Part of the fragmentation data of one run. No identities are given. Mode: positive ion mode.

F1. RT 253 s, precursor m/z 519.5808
intense, over 33%: [503.222 502.225]
moderate, 8 to 33%: [504.169]

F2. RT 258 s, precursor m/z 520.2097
intense, over 33%: [503.216]
moderate, 8 to 33%: [502.108 504.221]
faint, up to 8%: [484.134 501.085]

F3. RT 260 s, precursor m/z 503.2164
intense, over 33%: [486.142 487.091 485.177 484.075 457.044 475.036 441.167 341.017 415.165 458.035]
moderate, 8 to 33%: [459.052 335.868 460.310 480.052 472.462 455.980 444.425 481.572 330.084 265.179 340.129 493.858 438.173 219.013 468.071 404.077 342.027 489.458]

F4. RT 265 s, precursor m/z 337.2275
intense, over 33%: [205.072 267.030 189.039]
moderate, 8 to 33%: [143.051 249.059 231.042 206.100 221.072 268.077 190.051]
faint, up to 8%: [250.064 319.091 232.096 203.084]

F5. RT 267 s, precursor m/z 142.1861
intense, over 33%: [125.147 113.146]
moderate, 8 to 33%: [115.018]

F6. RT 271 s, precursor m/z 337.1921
intense, over 33%: [205.068 267.041 189.025 249.049]
moderate, 8 to 33%: [231.050 143.056 221.074 206.089 268.083]
faint, up to 8%: [292.019 318.116 250.095 232.102 320.164 190.000 319.083]

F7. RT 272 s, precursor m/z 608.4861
intense, over 33%: [591.236 592.180]
moderate, 8 to 33%: [590.822]
faint, up to 8%: [588.966 546.988 548.307]

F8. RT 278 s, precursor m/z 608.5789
intense, over 33%: [591.223]
moderate, 8 to 33%: [592.168 590.716 564.035 544.075 589.110 560.966 590.112]
faint, up to 8%: [544.999 547.105 595.022 546.068 560.088 265.118 569.522 562.201 415.284 303.053 511.200 460.071 541.008 288.952 586.382 599.759 385.978 572.095 575.397 573.100]

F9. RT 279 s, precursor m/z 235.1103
intense, over 33%: [191.052]
moderate, 8 to 33%: [217.065 131.149 192.095 193.119 216.036]
faint, up to 8%: [149.057 161.179 199.246 218.211 177.027 215.155 207.063]

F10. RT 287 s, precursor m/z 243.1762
intense, over 33%: [172.046 200.029 216.054]
moderate, 8 to 33%: [184.166 223.158 174.094 218.029 225.042 187.131 222.945 239.835 102.125 173.220 216.991 190.074 205.027 219.772]
faint, up to 8%: [153.990 138.022 212.928 149.053 181.140 201.176 201.990 146.993]

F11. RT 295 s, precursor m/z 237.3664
intense, over 33%: [219.141 191.158 201.118]
moderate, 8 to 33%: [161.132 135.171]
faint, up to 8%: [206.048 220.139 159.173 202.186 145.123]

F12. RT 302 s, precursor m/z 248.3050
intense, over 33%: [146.047]
moderate, 8 to 33%: [118.128 147.058]

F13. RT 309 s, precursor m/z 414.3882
intense, over 33%: [250.962]
moderate, 8 to 33%: [251.962 371.096]
faint, up to 8%: [384.024 396.154 369.073 385.046]

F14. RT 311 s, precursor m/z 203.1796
intense, over 33%: [145.096 133.122 131.075 121.094 119.103 161.125 107.087]
moderate, 8 to 33%: [173.035 109.104 132.014 183.095 147.116 117.115 159.896]

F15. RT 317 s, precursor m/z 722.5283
intense, over 33%: [576.342 577.293 720.389]
moderate, 8 to 33%: [414.299 704.422 578.360 415.373 705.352 720.535]
faint, up to 8%: [398.407 396.331 397.343]

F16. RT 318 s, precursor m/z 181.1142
intense, over 33%: [163.067 151.099 161.004 107.116]
moderate, 8 to 33%: [162.198 164.053 155.022 143.116 138.960 137.022]
faint, up to 8%: [141.954 134.990 109.114]

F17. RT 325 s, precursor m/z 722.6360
intense, over 33%: [576.346 577.313 720.385 704.330 578.321 414.332]
moderate, 8 to 33%: [378.270 415.324 705.396 398.317 396.292]
faint, up to 8%: [416.381 702.164 404.921 475.162 560.370 397.322]

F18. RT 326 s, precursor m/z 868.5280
intense, over 33%: [850.493 851.402 866.471]
moderate, 8 to 33%: [378.311 722.391 723.365 445.191 720.364]
faint, up to 8%: [724.378 414.324 394.309 851.581 412.361 396.310 446.208 852.417]

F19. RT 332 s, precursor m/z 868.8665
intense, over 33%: [866.485 850.469 851.423]
moderate, 8 to 33%: [724.424 380.303 722.414 723.403 852.431 381.369]
faint, up to 8%: [378.353 706.370 848.416 396.313]

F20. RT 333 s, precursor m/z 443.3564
intense, over 33%: [425.220 426.197]
moderate, 8 to 33%: [201.124 424.186 382.270 205.052]
faint, up to 8%: [219.138 344.124 145.085 427.320 310.047 203.072 408.241 238.081]

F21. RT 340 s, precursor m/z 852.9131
intense, over 33%: [707.403 706.432 708.378]
moderate, 8 to 33%: [398.358 399.281]
faint, up to 8%: [561.306]

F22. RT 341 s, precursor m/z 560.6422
intense, over 33%: [398.334 399.333]
moderate, 8 to 33%: [380.341]
faint, up to 8%: [381.326 400.309 366.329 367.319 384.339]

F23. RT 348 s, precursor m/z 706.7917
intense, over 33%: [560.295 561.367 398.300]
moderate, 8 to 33%: [399.316 562.350]
faint, up to 8%: [380.249 400.304]

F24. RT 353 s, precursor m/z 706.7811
intense, over 33%: [560.357 561.333 398.351]
moderate, 8 to 33%: [562.368 704.461 399.342]
faint, up to 8%: [380.342 381.302 681.366]

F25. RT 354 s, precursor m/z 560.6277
intense, over 33%: [398.315 399.312 448.952 544.120]
moderate, 8 to 33%: [435.107 525.176 380.335 543.138 468.196 429.012 541.049 542.300 367.168 541.937 381.186 388.116 483.991 448.005 234.019 346.996 294.007 497.232 252.081 499.085 507.928]
faint, up to 8%: [436.147 429.924 496.927]

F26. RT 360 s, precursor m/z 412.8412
intense, over 33%: [396.273 394.263]
moderate, 8 to 33%: [382.292 250.997 397.253 395.211 393.030 217.069 269.130 197.098]
faint, up to 8%: [383.056 152.155 340.191 171.110 285.174 175.063 180.901 251.216 204.216 383.332 145.158 155.085 181.113 355.123 377.044 402.494 209.148 220.147]

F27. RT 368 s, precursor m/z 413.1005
intense, over 33%: [396.314 397.249 267.165]
moderate, 8 to 33%: [393.204 394.267 398.180 411.300 242.804 382.336 197.058 249.150 173.042 368.156 384.241 287.027 145.106]
faint, up to 8%: [284.159 356.178 207.179 210.241 359.085 225.070 377.311 383.241 215.059 206.225 179.116 234.190]

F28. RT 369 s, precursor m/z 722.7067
intense, over 33%: [720.402]
moderate, 8 to 33%: [704.413]
faint, up to 8%: [720.634 705.365]

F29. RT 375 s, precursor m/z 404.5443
intense, over 33%: [368.307 386.282]
moderate, 8 to 33%: [385.214 369.255 324.287 350.291 387.261 367.274]
faint, up to 8%: [272.255 273.190 371.049]

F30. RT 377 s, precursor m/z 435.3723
intense, over 33%: [417.186]
moderate, 8 to 33%: [418.201 416.203 123.103 399.241]
faint, up to 8%: [235.194 419.200]

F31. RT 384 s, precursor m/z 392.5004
intense, over 33%: [150.130 166.141 267.133 375.226 162.164 377.252 376.281 164.166 209.064 207.155 179.109]
moderate, 8 to 33%: [181.079 270.984 218.202 155.093 237.058 373.304 145.133 201.076 165.163 362.006 378.138 153.124 171.112 222.990 346.152 279.120 205.198]

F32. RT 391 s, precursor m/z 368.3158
intense, over 33%: [350.249 349.199 348.264]
moderate, 8 to 33%: [331.216 257.120 308.321 241.160 309.204 235.069 253.093 332.179 225.022 269.201 339.164 223.165 307.182 321.069]
faint, up to 8%: [295.157 255.151 291.010 239.111 163.142 297.103 249.280 215.205 330.385 275.255 351.274]

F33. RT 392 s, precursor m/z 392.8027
intense, over 33%: [150.141 373.290 166.201 164.087 374.243 379.273 355.210 350.233 255.029 162.086 237.042]
moderate, 8 to 33%: [173.094 211.136 378.258 152.121 204.127 375.117 192.092 148.018 376.041 149.036 331.082 183.102 294.128 268.205 305.158 356.229 145.121]

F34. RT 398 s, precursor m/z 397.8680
intense, over 33%: [396.295 327.248 157.124 383.261]
moderate, 8 to 33%: [253.175 382.215 143.161 380.231 166.154 159.189 175.044 147.141 211.053 197.154 129.029 150.109 131.122 142.104 328.243 155.072]
faint, up to 8%: [183.144 242.141 382.357 133.108 153.121 171.084 213.139 169.107]

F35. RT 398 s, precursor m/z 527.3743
intense, over 33%: [509.284 457.218 367.172]
moderate, 8 to 33%: [355.151 510.283 439.181 458.233 491.253 353.205 271.082 273.175]
faint, up to 8%: [356.152 511.265 493.385 440.328 274.167 441.212 511.003 459.150]

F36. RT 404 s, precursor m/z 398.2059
intense, over 33%: [327.271 383.258 253.199 396.269 380.375 157.120 225.072 378.230 382.307 159.123 199.180]
moderate, 8 to 33%: [169.079 396.413 126.127 175.133 288.959 379.073 337.093 210.084 174.933 220.065 185.156 211.142 183.161 381.359 219.126 142.144 214.004]

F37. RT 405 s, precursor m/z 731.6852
intense, over 33%: [671.299 672.288]
moderate, 8 to 33%: [673.312]
faint, up to 8%: [509.245]

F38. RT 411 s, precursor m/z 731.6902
intense, over 33%: [671.266 672.272]
moderate, 8 to 33%: [673.294]
faint, up to 8%: [509.266]

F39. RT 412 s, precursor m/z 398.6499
intense, over 33%: [330.064 381.172 214.038 382.253 380.252 383.268 310.137]
moderate, 8 to 33%: [353.139 278.043 331.018 337.205 157.105 364.131 335.104 327.308 299.988 271.139 329.305 197.107 353.951 363.260 389.116 328.393 369.154 379.124 169.098 239.084 253.197]

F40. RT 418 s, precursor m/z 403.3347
intense, over 33%: [385.218 386.290 384.266 368.281 367.232 314.222]
moderate, 8 to 33%: [366.282 401.339 349.255 355.263 371.043 331.215 358.252 340.262 350.346 291.166 315.168 383.216 327.206 373.218 337.222 366.818 272.180 241.149 257.159]
faint, up to 8%: [342.925 289.248 330.249]

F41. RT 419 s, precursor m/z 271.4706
intense, over 33%: [186.237 233.205 253.034 235.040 231.115 228.205 137.021 194.062 149.177 239.115 253.261 143.085 224.272 183.990]
moderate, 8 to 33%: [237.165 125.154 228.898 201.115 254.147 187.111 156.960 188.023 245.116 213.005 187.243 243.116 238.020]
faint, up to 8%: [234.146]

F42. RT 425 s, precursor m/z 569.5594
intense, over 33%: [365.040 509.249]
moderate, 8 to 33%: [510.236 551.156 353.161 552.960 366.080 550.073 305.037 552.099 553.289]
faint, up to 8%: [354.173 523.170 533.150 389.288 511.288 525.181 274.994 407.235 550.262 364.011 367.137 506.195 532.090]

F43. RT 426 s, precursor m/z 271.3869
intense, over 33%: [252.121 235.202 253.107 171.053 189.178 211.028 255.002 242.178 260.803 220.898 186.182 225.039 208.053 254.174 229.028]
moderate, 8 to 33%: [256.021 173.116 237.857 212.084]

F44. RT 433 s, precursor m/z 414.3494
intense, over 33%: [395.273 396.243 397.186 312.152 150.140]
moderate, 8 to 33%: [394.336 204.158 398.347 382.216 271.227 310.085 378.308 297.176 377.350 370.088 255.105 391.445 412.277 313.190 342.311 324.002 368.160 199.047 254.209 345.045 233.132 251.020 359.068]

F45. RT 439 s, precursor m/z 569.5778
intense, over 33%: [509.257]
moderate, 8 to 33%: [510.247 353.190]
faint, up to 8%: [511.255]

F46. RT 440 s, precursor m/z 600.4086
intense, over 33%: [368.071 436.089 352.084]
moderate, 8 to 33%: [437.119 369.072 353.057]
faint, up to 8%: [290.059 532.088 304.987 240.998 540.140 270.977 370.072 411.129 291.037]

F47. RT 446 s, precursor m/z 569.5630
intense, over 33%: [509.265]
moderate, 8 to 33%: [510.242 353.171]
faint, up to 8%: [508.308 511.248]

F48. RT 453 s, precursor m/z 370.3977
intense, over 33%: [352.307]
moderate, 8 to 33%: [353.304 334.289]
faint, up to 8%: [335.318]

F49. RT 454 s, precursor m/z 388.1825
intense, over 33%: [370.287 352.309]
moderate, 8 to 33%: [368.304 371.285 369.297 353.301 350.270]
faint, up to 8%: [351.295]

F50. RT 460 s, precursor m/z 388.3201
intense, over 33%: [370.290 352.335 368.323]
moderate, 8 to 33%: [353.316 371.319 314.271 369.319]
faint, up to 8%: [326.343 315.249 350.377 334.267]

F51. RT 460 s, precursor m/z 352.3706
intense, over 33%: [334.271]
moderate, 8 to 33%: [310.299 292.345 275.239 335.288 293.301]
faint, up to 8%: [187.042 109.148 311.307 135.115 268.134]

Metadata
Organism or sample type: Fungi
Mass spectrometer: amaZon X
Preparation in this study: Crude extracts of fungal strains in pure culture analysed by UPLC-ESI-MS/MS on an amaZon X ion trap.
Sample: setting: root endosphere isolate; method: UPLC-ESI-MS/MS, amaZon X; material: crude extract of pure fungal culture
Dataset: Metabolomics-based chemotaxonomy of root endophytic fungi - UPLC-ESI-MS/MS dataset
